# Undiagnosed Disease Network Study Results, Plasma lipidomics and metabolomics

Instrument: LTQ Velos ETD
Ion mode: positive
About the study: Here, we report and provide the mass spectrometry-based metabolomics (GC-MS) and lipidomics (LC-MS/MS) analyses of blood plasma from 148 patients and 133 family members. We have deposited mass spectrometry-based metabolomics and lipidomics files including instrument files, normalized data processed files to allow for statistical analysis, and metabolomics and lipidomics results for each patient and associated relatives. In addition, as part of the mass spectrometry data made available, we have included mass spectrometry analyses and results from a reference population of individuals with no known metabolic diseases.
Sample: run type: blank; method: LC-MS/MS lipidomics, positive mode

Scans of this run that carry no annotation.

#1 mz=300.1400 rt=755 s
82.0031 <21>  83.0822 <68>  99.0577 <23>  103.0200 <35>  110.1215 <104>
124.0729 <41>  168.1093 <172>  189.1200 <24>  196.0383 <60>  197.2379 <45>
209.1462 <23>  222.0717 <173>  224.2134 <68>  240.1116 <176>  241.2969 <126>
259.2195 <21>  282.2622 <711>  283.2546 <999>

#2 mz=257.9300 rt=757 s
88.9637 <73>  90.0668 <52>  110.0768 <61>  112.1122 <64>  127.0186 <42>
128.9424 <63>  130.9359 <51>  141.9412 <42>  151.1195 <108>  157.0143 <58>
165.0727 <154>  187.1227 <245>  198.0193 <111>  213.2352 <66>  215.0906 <195>
216.9999 <64>  224.0822 <107>  226.2066 <71>  230.0423 <157>  239.1285 <152>
240.1615 <450>  241.1506 <999>

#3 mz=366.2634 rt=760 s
95.0854 <126>  101.0972 <80>  109.1026 <95>  116.9408 <81>  125.0972 <113>
204.9394 <157>  207.0608 <90>  254.9463 <121>  267.8037 <70>  272.8682 <72>
274.2419 <86>  320.2951 <999>  321.2982 <393>  324.8508 <314>  329.6758 <83>
331.3370 <177>  348.2231 <106>  349.3473 <207>

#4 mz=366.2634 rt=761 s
122.9551 <95>  194.0370 <66>  226.0959 <95>  240.2301 <199>  254.2267 <51>
255.2652 <65>  263.1234 <59>  264.0304 <50>  280.9094 <67>  288.2670 <56>
306.0452 <363>  309.0347 <57>  310.3401 <56>  320.2243 <256>  321.3334 <219>
322.9708 <80>  324.9625 <70>  330.1608 <133>  331.2904 <413>  338.2214 <77>
348.2218 <766>  349.2480 <999>

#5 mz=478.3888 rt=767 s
168.0131 <114>  279.2807 <91>  297.0946 <62>  343.2051 <104>  349.2036 <99>
358.1721 <60>  359.2375 <71>  375.9665 <73>  391.2013 <234>  392.6674 <97>
396.9904 <54>  405.1967 <159>  414.8777 <92>  417.8276 <120>  419.2699 <100>
420.1849 <168>  421.1008 <54>  436.1273 <114>  436.9869 <91>  442.8084 <123>
460.2337 <999>  461.2894 <450>

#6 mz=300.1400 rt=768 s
97.0282 <42>  121.0353 <115>  152.1418 <130>  168.1819 <75>  177.0759 <63>
183.1663 <138>  201.1055 <48>  202.2017 <122>  205.1761 <28>  211.0439 <35>
223.2283 <187>  238.2446 <50>  239.2730 <187>  240.1410 <230>  241.3038 <366>
253.0908 <46>  256.2206 <199>  257.2712 <163>  258.0953 <29>  277.1281 <31>
282.1744 <999>  283.2037 <978>

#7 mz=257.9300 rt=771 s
80.0426 <91>  82.0841 <81>  100.1100 <82>  105.1104 <256>  128.0213 <60>
139.0582 <297>  140.8984 <108>  156.0818 <131>  159.1412 <143>  172.9989 <176>
175.1907 <286>  189.2036 <80>  196.9486 <67>  198.2244 <80>  201.2502 <110>
214.9947 <315>  221.1522 <107>  225.0814 <200>  226.1033 <76>  230.2604 <264>
240.2212 <859>  241.1355 <999>

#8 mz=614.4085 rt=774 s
227.1706 <71>  244.1782 <31>  341.2430 <88>  353.2209 <27>  415.1847 <403>
479.1754 <34>  493.2212 <46>  529.1046 <146>  551.3014 <48>  553.9723 <59>
555.2616 <57>  556.9622 <59>  558.2169 <58>  572.5793 <27>  579.3647 <46>
584.4048 <47>  595.6141 <69>  596.3627 <256>  597.3433 <999>  605.8551 <30>

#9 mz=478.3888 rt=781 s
167.9978 <142>  241.0167 <97>  279.1258 <110>  297.2328 <98>  343.2303 <101>
349.1409 <241>  357.1318 <140>  359.1239 <104>  391.3449 <314>  393.0916 <258>
405.3049 <217>  414.9392 <127>  418.0659 <270>  419.0704 <477>  420.1191 <130>
420.9207 <149>  436.3599 <106>  437.2018 <196>  442.1451 <141>  443.0651 <85>
460.2883 <999>  461.3165 <443>

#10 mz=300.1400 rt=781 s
95.1332 <49>  139.9412 <27>  154.8816 <36>  168.0361 <118>  169.9399 <134>
189.1486 <22>  192.9471 <75>  194.0420 <46>  209.0835 <107>  230.1853 <40>
238.1880 <45>  240.2694 <223>  241.9914 <74>  243.2263 <66>  246.2431 <228>
252.1241 <28>  256.1924 <36>  264.2419 <112>  272.2248 <97>  282.1285 <283>
283.1453 <999>

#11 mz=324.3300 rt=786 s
123.9817 <39>  151.0410 <68>  165.0490 <34>  182.1812 <29>  183.1257 <61>
209.1492 <29>  211.0237 <39>  212.0191 <65>  221.1830 <69>  238.8222 <28>
263.1695 <110>  264.0753 <76>  265.2422 <49>  279.0335 <999>  280.1665 <46>
281.3333 <53>  282.1837 <149>  283.1287 <28>  288.2059 <37>  289.2440 <48>
306.1814 <377>  307.2487 <290>

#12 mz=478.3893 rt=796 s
167.9961 <119>  241.1973 <98>  255.1738 <83>  297.2510 <206>  343.1211 <122>
346.9949 <87>  349.2106 <138>  357.1106 <107>  391.2689 <170>  392.7776 <166>
403.2401 <110>  404.1633 <81>  405.1599 <222>  418.2043 <214>  419.2357 <293>
420.3116 <222>  422.1803 <89>  437.1283 <81>  443.1909 <106>  460.1539 <999>
461.2337 <979>  470.1087 <110>

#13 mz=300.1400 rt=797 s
114.0184 <45>  118.1117 <100>  127.0113 <24>  143.0370 <183>  164.8819 <116>
178.9947 <28>  182.2153 <45>  200.0927 <109>  212.1860 <175>  226.0643 <36>
228.1191 <93>  240.8560 <245>  245.1881 <152>  253.8437 <30>  256.0103 <71>
257.9616 <74>  259.2112 <56>  260.0153 <62>  264.2136 <147>  267.9574 <76>
282.0730 <321>  283.1219 <999>

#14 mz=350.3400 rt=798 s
86.1189 <134>  142.9465 <56>  144.1301 <34>  154.0784 <38>  171.0020 <999>
189.0516 <39>  218.0469 <943>  247.1431 <37>  265.9432 <24>  332.2718 <119>
333.1616 <45>

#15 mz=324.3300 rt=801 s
137.0215 <40>  209.9680 <78>  212.0824 <57>  224.1864 <48>  236.1842 <56>
238.8890 <61>  240.2439 <32>  249.1201 <90>  261.0958 <28>  264.1165 <103>
265.2459 <54>  266.1681 <54>  267.0470 <61>  279.1016 <999>  282.2863 <71>
282.9897 <28>  288.1685 <88>  289.2477 <50>  296.2964 <58>  306.2004 <315>
307.1702 <322>  308.2015 <29>

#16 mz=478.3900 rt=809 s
167.9286 <128>  293.1925 <65>  297.2976 <79>  343.3028 <100>  347.3541 <70>
357.0277 <138>  358.2297 <68>  391.2164 <229>  393.0906 <101>  394.1640 <85>
405.2290 <71>  418.1404 <313>  419.2508 <534>  420.2423 <185>  421.2296 <73>
436.3757 <158>  437.1848 <83>  442.4174 <110>  459.3229 <100>  460.3041 <999>
461.2165 <859>  469.5298 <65>

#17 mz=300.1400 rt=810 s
78.9957 <51>  121.9127 <34>  126.9752 <51>  143.9815 <93>  154.2021 <34>
167.9722 <33>  180.8904 <89>  193.1040 <479>  199.0847 <56>  215.0181 <107>
239.2583 <201>  240.0966 <74>  244.1490 <115>  254.1194 <33>  258.1231 <310>
265.9490 <116>  267.1519 <88>  270.0885 <44>  276.8757 <54>  280.1783 <40>
282.2043 <270>  283.1896 <999>

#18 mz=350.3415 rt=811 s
112.0512 <35>  143.1313 <50>  154.1015 <23>  171.0727 <964>  182.0843 <33>
218.1129 <999>  238.1131 <24>  252.1781 <27>  290.1126 <23>  315.1724 <21>
332.2925 <83>

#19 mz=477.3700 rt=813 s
109.1021 <54>  128.9537 <88>  133.0862 <88>  142.9479 <137>  161.9661 <41>
164.9208 <344>  167.9943 <91>  291.9553 <46>  311.7014 <50>  330.9387 <45>
357.1469 <999>  358.1496 <200>  384.2093 <45>  444.1550 <41>  459.0893 <42>
469.9272 <35>

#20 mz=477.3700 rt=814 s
181.0582 <50>  283.2822 <47>  317.3615 <48>  340.9496 <48>  357.2320 <185>
358.0061 <108>  377.3149 <47>  392.0923 <63>  393.1589 <76>  397.3159 <103>
403.3117 <195>  417.3262 <172>  418.3946 <71>  419.3677 <133>  421.3255 <50>
435.0565 <85>  436.1532 <196>  441.3122 <96>  447.2764 <64>  458.7496 <164>
459.3990 <999>  460.2655 <763>

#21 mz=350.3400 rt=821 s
115.0133 <30>  143.0757 <43>  144.1117 <60>  171.1238 <999>  182.1957 <30>
218.1001 <842>  219.1070 <42>  247.2411 <39>  294.3259 <36>  308.1349 <24>
332.3660 <64>  350.3380 <293>

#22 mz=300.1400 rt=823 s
106.0161 <56>  110.0071 <169>  127.0975 <30>  136.0245 <184>  162.0173 <42>
168.7883 <41>  170.0063 <70>  171.1643 <57>  202.1945 <124>  205.1935 <59>
239.2754 <68>  254.2401 <71>  258.8156 <130>  264.2558 <112>  265.3293 <104>
277.0464 <90>  282.2933 <979>  283.1184 <999>  283.8265 <64>

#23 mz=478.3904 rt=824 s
168.0184 <96>  343.0953 <85>  349.2291 <94>  359.1065 <56>  378.2626 <71>
390.4315 <82>  391.3179 <302>  392.0876 <66>  393.0375 <94>  393.9898 <149>
395.1790 <72>  415.2835 <83>  418.1931 <233>  419.2357 <280>  422.3920 <58>
436.1512 <65>  438.2236 <65>  442.4769 <61>  446.2063 <113>  460.3148 <999>
461.2627 <610>  467.7544 <60>

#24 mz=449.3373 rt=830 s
169.1011 <57>  285.0479 <49>  309.3141 <42>  343.3529 <57>  349.9741 <103>
369.1463 <77>  370.3895 <41>  371.1110 <76>  385.8096 <61>  387.1917 <42>
389.2579 <394>  390.2423 <75>  391.3427 <159>  393.1826 <43>  405.0655 <112>
407.4300 <115>  413.3639 <152>  431.2696 <999>  432.2517 <165>  433.1695 <47>
438.2365 <106>  440.7418 <197>

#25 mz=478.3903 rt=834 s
168.0051 <113>  241.1891 <82>  343.0824 <74>  349.0034 <89>  356.9326 <69>
391.2156 <236>  393.4124 <145>  401.1757 <78>  405.2504 <80>  414.8006 <71>
417.4990 <76>  418.3016 <186>  419.2851 <303>  420.3919 <222>  433.4837 <78>
436.2950 <74>  437.2398 <105>  455.0549 <90>  459.3567 <135>  460.2521 <999>
461.2857 <686>  469.0243 <68>

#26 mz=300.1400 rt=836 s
105.9412 <48>  114.9782 <92>  126.8449 <173>  137.0425 <40>  165.0955 <128>
166.9398 <22>  182.1396 <49>  185.1316 <21>  208.0795 <23>  212.1671 <69>
215.2361 <31>  237.2986 <75>  239.9435 <224>  241.1158 <116>  254.1519 <24>
255.2914 <37>  257.8703 <82>  264.2501 <23>  268.2246 <116>  280.3398 <21>
282.1204 <829>  283.1838 <999>

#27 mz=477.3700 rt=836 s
128.9535 <79>  133.0854 <70>  142.9479 <135>  164.9205 <442>  216.0421 <47>
261.9274 <39>  267.9346 <38>  269.1371 <40>  291.7231 <40>  294.7034 <35>
343.1335 <70>  357.1474 <999>  358.1517 <150>  372.6855 <36>  465.5404 <45>

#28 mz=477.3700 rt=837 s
164.9126 <85>  167.8969 <52>  326.2350 <58>  329.0364 <53>  341.1424 <51>
357.1150 <210>  389.3241 <64>  393.0280 <68>  403.4832 <66>  415.0914 <57>
416.3795 <59>  417.1560 <215>  418.0591 <53>  419.3406 <198>  421.3043 <87>
431.5191 <74>  435.1975 <69>  436.0561 <207>  445.2789 <93>  459.2881 <999>
460.3444 <981>  469.3933 <60>

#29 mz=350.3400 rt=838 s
86.0893 <124>  115.0351 <21>  142.8790 <36>  144.1359 <54>  171.0164 <999>
218.1432 <874>  332.1919 <82>  333.1488 <23>  350.3419 <196>

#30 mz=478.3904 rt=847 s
125.0265 <78>  237.2781 <92>  293.1348 <90>  341.8897 <74>  343.3132 <137>
378.3751 <75>  391.4021 <376>  393.0621 <147>  405.3046 <81>  418.4204 <104>
419.2099 <145>  420.4927 <159>  422.3072 <88>  433.3535 <130>  436.2381 <159>
438.1188 <92>  443.2531 <123>  446.2930 <89>  448.3595 <80>  460.3468 <999>
461.3227 <554>  469.2514 <107>

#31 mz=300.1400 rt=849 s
102.0707 <38>  122.9978 <141>  136.1813 <49>  158.8100 <71>  168.1730 <106>
174.9179 <62>  179.9468 <60>  182.9608 <107>  199.8755 <27>  215.9595 <42>
238.0590 <35>  242.1989 <128>  254.0231 <60>  255.2289 <137>  259.0341 <76>
264.1682 <171>  265.1168 <373>  265.9522 <62>  273.0267 <35>  276.8265 <73>
282.1228 <455>  283.0757 <999>

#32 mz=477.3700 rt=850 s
97.0234 <46>  123.1178 <62>  128.9536 <98>  133.0859 <102>  142.9481 <196>
164.9210 <615>  167.9930 <46>  198.0696 <47>  319.3582 <49>  320.6677 <46>
340.7865 <53>  343.1314 <121>  357.1473 <999>  358.1500 <202>  391.0236 <49>
463.1623 <48>

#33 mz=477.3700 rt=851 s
151.1469 <84>  209.0269 <58>  326.2366 <57>  349.2849 <73>  357.1747 <250>
378.3298 <63>  391.9897 <88>  393.0799 <126>  415.4514 <66>  417.0904 <301>
418.1326 <85>  419.3518 <166>  420.2791 <56>  431.4164 <84>  435.1653 <87>
436.0399 <60>  441.2277 <140>  445.2169 <90>  458.3174 <79>  459.3149 <999>
460.3422 <878>  469.0487 <72>

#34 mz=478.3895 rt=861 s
167.8289 <80>  279.0751 <57>  345.1448 <66>  357.1587 <52>  391.3015 <88>
405.2162 <55>  414.6696 <82>  418.1051 <245>  419.2726 <152>  420.1106 <112>
432.4756 <72>  433.5165 <82>  434.3180 <88>  436.0962 <128>  436.9734 <168>
442.0456 <66>  446.2927 <138>  450.3994 <52>  457.7136 <60>  460.2934 <999>
461.3045 <540>  467.7029 <59>

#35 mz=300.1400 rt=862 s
74.9838 <47>  84.9784 <41>  106.0032 <43>  112.0075 <56>  125.1364 <46>
127.9512 <46>  156.0977 <112>  188.9412 <140>  193.9937 <66>  209.0230 <154>
216.2771 <49>  229.1419 <110>  240.1820 <200>  241.2690 <137>  241.8820 <57>
244.9401 <68>  247.9840 <40>  258.7962 <318>  265.2882 <77>  282.2531 <494>
283.1046 <999>  283.8071 <90>

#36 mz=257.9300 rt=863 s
95.1153 <113>  103.1042 <100>  135.1518 <85>  139.1706 <152>  163.1876 <87>
168.2114 <98>  176.1036 <91>  184.0168 <145>  197.0958 <320>  198.0381 <419>
199.2305 <71>  205.0067 <291>  211.2153 <144>  212.0280 <80>  213.1621 <175>
215.2242 <121>  216.1218 <87>  222.2758 <137>  223.1989 <142>  230.2651 <340>
240.1571 <738>  241.1780 <999>

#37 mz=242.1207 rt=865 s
100.1068 <143>  125.0922 <63>  126.1454 <91>  127.8341 <126>  137.1610 <45>
157.1367 <65>  171.9994 <317>  181.9712 <999>  182.9559 <132>  184.2009 <72>
184.9358 <257>  186.1097 <95>  196.0941 <231>  196.9387 <173>  198.2221 <59>
200.0984 <949>  200.9626 <265>  207.2153 <57>  211.0911 <86>  215.0295 <70>
224.1534 <948>  225.2371 <288>

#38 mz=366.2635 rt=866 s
125.1446 <49>  226.2441 <104>  232.2839 <57>  239.2000 <54>  253.2666 <52>
278.9843 <193>  281.1676 <68>  294.2002 <72>  306.0562 <181>  307.0761 <209>
308.3694 <64>  309.2035 <51>  310.1331 <62>  320.3359 <297>  321.3611 <185>
324.2587 <76>  330.3433 <48>  331.3445 <243>  332.3848 <61>  348.2607 <819>
349.3769 <999>  357.8352 <133>

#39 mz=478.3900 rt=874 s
123.1358 <93>  165.0748 <81>  309.3085 <67>  343.1477 <106>  357.1747 <114>
391.2333 <327>  393.0687 <135>  393.9162 <77>  405.6876 <89>  415.0292 <86>
418.1596 <298>  419.2237 <228>  420.4316 <78>  422.3499 <65>  432.7202 <73>
433.4868 <145>  437.3957 <63>  442.6889 <84>  443.5057 <62>  460.2762 <999>
461.2881 <529>  468.8245 <66>

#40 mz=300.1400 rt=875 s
114.0625 <37>  124.8879 <42>  130.1164 <74>  164.8673 <49>  167.9138 <98>
169.1818 <75>  185.8865 <50>  197.2208 <80>  212.0977 <38>  213.1558 <49>
218.0364 <41>  226.1195 <79>  240.0782 <40>  241.0884 <285>  242.0453 <265>
243.9582 <61>  249.2594 <77>  257.9733 <47>  265.0963 <44>  272.0652 <33>
282.2296 <568>  283.1609 <999>

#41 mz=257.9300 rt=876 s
103.1073 <544>  122.8653 <324>  137.0945 <170>  139.1216 <136>  150.8358 <193>
155.0971 <223>  156.9753 <183>  173.1333 <133>  181.0437 <150>  183.0781 <324>
196.8342 <499>  198.1038 <849>  200.2283 <505>  201.1794 <267>  212.0580 <245>
215.1504 <540>  216.1465 <272>  222.9623 <131>  226.0398 <320>  239.1410 <487>
240.2276 <861>  241.1210 <999>

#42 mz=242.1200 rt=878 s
75.0838 <55>  118.9185 <59>  123.0577 <100>  130.1464 <200>  137.1141 <62>
140.0023 <76>  152.1057 <85>  168.0840 <81>  178.1669 <208>  182.1870 <522>
183.0793 <188>  184.1492 <214>  195.0514 <80>  196.0455 <231>  200.0722 <347>
200.9737 <72>  201.8611 <64>  209.0301 <80>  210.1065 <58>  214.0308 <152>
224.1224 <999>  225.0456 <662>

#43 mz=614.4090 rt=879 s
183.1188 <33>  221.1214 <47>  227.2253 <52>  341.2130 <52>  415.1491 <372>
528.9858 <87>  530.0394 <71>  533.0690 <29>  551.1152 <73>  553.5578 <31>
554.5217 <36>  555.2524 <41>  556.2809 <56>  558.3258 <29>  572.2724 <37>
579.3383 <95>  584.4415 <34>  596.2949 <295>  597.3473 <999>

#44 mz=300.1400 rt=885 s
101.0167 <20>  184.0992 <97>  186.2350 <40>  199.0938 <130>  200.0366 <47>
208.1895 <74>  210.2017 <64>  215.2231 <55>  218.2392 <53>  226.1710 <138>
237.2024 <23>  241.9813 <198>  258.8980 <29>  265.1874 <32>  270.1207 <37>
282.3365 <599>  283.2742 <999>  284.2409 <66>

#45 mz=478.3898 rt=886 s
167.9345 <74>  275.2809 <53>  343.1109 <57>  358.1387 <55>  389.4301 <58>
391.3264 <240>  393.1487 <80>  394.0545 <60>  397.1137 <55>  403.2711 <67>
405.2807 <59>  415.2041 <61>  418.0618 <207>  419.1107 <256>  420.1696 <172>
434.2584 <54>  436.0854 <58>  437.2484 <121>  442.4136 <65>  443.3321 <53>
460.2427 <999>  461.2675 <573>

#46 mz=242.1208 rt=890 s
81.0208 <46>  87.1081 <62>  88.0055 <50>  114.0842 <96>  133.0760 <35>
141.9165 <43>  147.0980 <34>  152.9586 <45>  154.1171 <30>  156.0116 <161>
164.0829 <46>  168.1378 <47>  182.0312 <350>  183.0103 <54>  184.1682 <187>
185.0020 <30>  196.1062 <108>  200.0634 <638>  207.0966 <57>  223.2038 <216>
224.1780 <999>  225.1559 <560>

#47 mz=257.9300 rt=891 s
103.0617 <128>  104.0218 <84>  107.0829 <181>  111.0198 <94>  140.0766 <80>
145.0455 <91>  170.1296 <77>  183.0839 <238>  184.1935 <100>  186.0295 <276>
187.0908 <85>  194.2066 <183>  198.0566 <300>  212.7881 <121>  214.0481 <171>
215.1398 <322>  216.1050 <127>  222.2211 <177>  223.2059 <153>  240.0864 <995>
241.1522 <999>  242.0165 <89>

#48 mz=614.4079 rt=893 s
227.2528 <80>  341.1287 <96>  415.2365 <413>  482.1603 <47>  529.0696 <149>
530.1830 <66>  554.0837 <51>  556.2866 <57>  571.4424 <60>  572.4221 <61>
579.4505 <109>  584.3831 <102>  596.3362 <419>  597.3972 <999>

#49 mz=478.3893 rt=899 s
285.2167 <65>  341.8989 <97>  343.0099 <69>  357.1450 <56>  358.2147 <75>
390.7293 <100>  391.3384 <189>  393.3796 <70>  397.2359 <66>  405.2204 <83>
417.2626 <64>  418.3851 <288>  419.3202 <127>  420.3087 <205>  423.3647 <64>
442.1916 <89>  448.2024 <72>  459.5323 <98>  460.3229 <999>  461.3329 <522>
464.9934 <74>  469.7183 <70>

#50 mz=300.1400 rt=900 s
90.0005 <46>  158.9187 <31>  174.1398 <67>  174.8671 <30>  176.0465 <70>
199.1017 <184>  215.0231 <69>  220.2632 <60>  223.0346 <146>  235.1418 <37>
240.1707 <252>  241.0062 <38>  241.9849 <104>  256.0490 <156>  258.0568 <102>
258.9396 <97>  264.2480 <62>  271.1664 <28>  272.1658 <72>  281.1954 <81>
282.2391 <506>  283.1776 <999>

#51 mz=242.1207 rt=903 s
98.0314 <126>  113.0105 <147>  125.0807 <353>  128.1666 <169>  130.1301 <30>
137.1427 <33>  142.1425 <267>  153.0998 <32>  156.1579 <173>  164.1535 <130>
169.1823 <256>  171.1815 <33>  178.0164 <73>  182.1701 <590>  183.1430 <83>
184.1374 <129>  186.0522 <133>  189.2033 <61>  192.2202 <131>  224.2051 <999>
225.1312 <645>

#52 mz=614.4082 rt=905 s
221.0649 <35>  227.2265 <40>  341.1758 <95>  415.2045 <322>  478.0897 <43>
529.0231 <101>  529.8058 <36>  550.7407 <44>  554.1428 <82>  555.4375 <53>
556.4584 <34>  558.4037 <63>  572.3127 <41>  579.2311 <127>  584.3613 <128>
585.2897 <74>  595.5173 <35>  596.4581 <343>  597.3736 <999>

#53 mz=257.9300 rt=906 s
89.0899 <90>  108.8465 <108>  111.0651 <104>  113.0836 <79>  129.0395 <162>
139.1166 <124>  147.0441 <84>  156.9998 <175>  164.0153 <98>  169.0285 <96>
173.0686 <157>  183.1212 <96>  196.8644 <186>  198.1877 <141>  214.1174 <91>
214.9142 <337>  216.0647 <139>  217.0043 <238>  230.2479 <252>  239.1465 <286>
240.2116 <994>  241.1115 <999>

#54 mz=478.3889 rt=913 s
168.1124 <45>  195.1368 <48>  236.1113 <46>  311.2982 <76>  343.1523 <69>
349.2694 <86>  358.3039 <58>  378.2630 <64>  391.3849 <172>  393.0660 <179>
404.3543 <70>  416.0553 <44>  418.2076 <183>  419.1777 <252>  420.2327 <101>
432.6744 <77>  435.0280 <85>  437.2818 <65>  443.3089 <75>  460.3890 <999>
461.3110 <541>  470.3237 <86>

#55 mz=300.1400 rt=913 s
72.0524 <25>  105.9764 <53>  106.9966 <55>  170.9500 <94>  188.8831 <61>
197.1027 <24>  204.1932 <144>  206.1103 <52>  237.1883 <24>  238.2626 <22>
240.1540 <27>  241.1052 <36>  245.2258 <70>  259.0233 <56>  264.2621 <32>
265.2767 <120>  269.1281 <30>  282.2566 <354>  283.2812 <999>

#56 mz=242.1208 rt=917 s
112.9646 <131>  114.0981 <337>  129.0930 <56>  142.1188 <154>  161.0626 <82>
168.1826 <60>  182.0138 <999>  184.0306 <361>  188.1642 <178>  196.1374 <271>
197.2355 <117>  197.9979 <85>  200.0026 <727>  200.8570 <83>  206.2095 <122>
207.1561 <378>  209.1997 <173>  212.9380 <70>  223.1315 <124>  224.1145 <915>
225.1562 <412>  228.1062 <87>

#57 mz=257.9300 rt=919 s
85.0872 <192>  109.0883 <183>  130.1444 <94>  138.1390 <167>  142.1102 <145>
143.1049 <135>  158.1071 <206>  163.1339 <278>  169.1545 <91>  170.1343 <431>
171.1633 <68>  172.1392 <66>  182.1575 <236>  184.1946 <226>  186.1244 <124>
197.1250 <121>  200.1041 <319>  211.0876 <142>  215.2260 <305>  239.2130 <477>
240.2341 <599>  241.1733 <999>

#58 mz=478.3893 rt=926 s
152.1726 <62>  341.7535 <117>  349.0441 <49>  357.1780 <91>  359.1848 <66>
391.2704 <199>  392.6908 <61>  405.3601 <110>  414.9237 <108>  416.2762 <60>
418.2075 <225>  419.2183 <184>  420.2309 <114>  421.0762 <82>  432.3160 <50>
435.3004 <59>  436.3849 <60>  443.3274 <63>  446.2663 <90>  459.1494 <66>
460.3325 <999>  461.2393 <566>

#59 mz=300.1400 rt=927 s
124.0890 <133>  151.8420 <74>  157.1007 <34>  168.1404 <103>  169.1762 <65>
174.1698 <34>  185.1705 <170>  186.0366 <43>  190.0884 <112>  218.9979 <105>
229.9195 <35>  235.1665 <116>  237.1382 <25>  240.1608 <196>  243.2623 <60>
244.1634 <60>  256.1007 <110>  258.1757 <220>  258.8578 <106>  276.0162 <97>
282.1819 <620>  283.1193 <999>

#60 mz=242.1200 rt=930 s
81.0132 <82>  95.0856 <103>  113.0426 <46>  134.1050 <111>  137.0078 <67>
142.0789 <61>  153.9418 <86>  166.1816 <99>  167.1407 <93>  168.2037 <250>
169.0950 <111>  176.2034 <56>  182.2072 <270>  183.1317 <229>  186.1785 <58>
196.2326 <156>  198.0096 <162>  200.0842 <524>  205.2115 <50>  215.2534 <258>
224.1681 <999>  225.1845 <849>

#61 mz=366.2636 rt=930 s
109.1011 <182>  226.0239 <78>  229.0955 <90>  233.2257 <79>  254.9447 <144>
284.2948 <442>  306.8389 <139>  320.2950 <999>  320.6973 <95>  321.2985 <521>
324.8513 <295>  331.3369 <131>  349.3429 <265>

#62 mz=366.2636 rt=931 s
111.1041 <41>  177.0934 <64>  198.0222 <81>  254.1420 <41>  268.3170 <105>
276.1460 <39>  278.2275 <75>  279.2548 <239>  280.9851 <132>  282.0704 <76>
289.2342 <53>  296.3312 <76>  302.6686 <60>  306.3024 <159>  307.2033 <95>
310.3452 <77>  320.2738 <256>  321.2204 <144>  322.0843 <46>  324.2116 <155>
348.2843 <599>  349.2800 <999>

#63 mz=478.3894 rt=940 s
122.9240 <78>  194.9457 <80>  342.1003 <76>  343.0699 <109>  349.2444 <76>
357.0717 <82>  358.1904 <114>  391.2884 <243>  393.0730 <103>  394.0211 <123>
418.0455 <237>  419.1518 <223>  420.1811 <165>  423.0534 <106>  433.2752 <68>
435.1325 <110>  436.2129 <96>  437.1424 <87>  442.3546 <93>  460.2285 <999>
461.1852 <801>  469.0494 <90>
